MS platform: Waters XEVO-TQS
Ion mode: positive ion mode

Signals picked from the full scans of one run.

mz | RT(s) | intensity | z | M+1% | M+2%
174.153 | 13 | 2.0e6 | - | - | -
148.154 | 15 | 2.7e6 | - | - | -
149.307 | 15 | 2.5e6 | - | - | -
116.199 | 15 | 2.0e6 | - | - | -
69.832 | 15 | 1.7e6 | - | - | -
74.764 | 15 | 1.6e6 | - | - | -
157.888 | 15 | 1.4e6 | - | - | -
138.933 | 17 | 4.1e6 | - | - | -
138.740 | 17 | 3.4e6 | - | - | -
142.711 | 17 | 3.2e6 | - | - | -
138.997 | 17 | 2.8e6 | - | - | -
157.696 | 17 | 1.7e6 | - | - | -
116.711 | 17 | 1.6e6 | - | - | -
128.814 | 19 | 9.2e6 | - | - | -
129.135 | 19 | 8.3e6 | - | - | -
128.750 | 19 | 7.3e6 | - | - | -
128.878 | 19 | 7.2e6 | - | - | -
129.007 | 19 | 6.8e6 | - | - | -
129.199 | 19 | 6.1e6 | - | - | -
128.558 | 19 | 5.9e6 | - | - | -
130.287 | 19 | 5.1e6 | - | - | -
128.494 | 19 | 4.5e6 | - | - | -
85.907 | 19 | 2.1e6 | - | - | -
74.828 | 19 | 2.1e6 | - | - | -
74.892 | 19 | 2.0e6 | - | - | -
116.070 | 21 | 1.6e6 | - | - | -
132.208 | 21 | 1.4e6 | - | - | -
102.302 | 23 | 5.5e6 | - | - | -
292.808 | 23 | 2.4e6 | - | - | -
116.135 | 23 | 1.9e6 | - | - | -
112.740 | 23 | 1.7e6 | - | - | -
112.804 | 23 | 1.7e6 | - | - | -
127.149 | 23 | 1.7e6 | - | - | -
163.011 | 23 | 1.5e6 | - | - | -
118.952 | 23 | 1.5e6 | - | - | -
157.055 | 25 | 2.6e6 | - | - | -
146.041 | 25 | 2.0e6 | - | - | -
159.105 | 25 | 1.8e6 | - | - | -
161.858 | 25 | 1.7e6 | - | - | -
158.016 | 25 | 1.7e6 | - | - | -
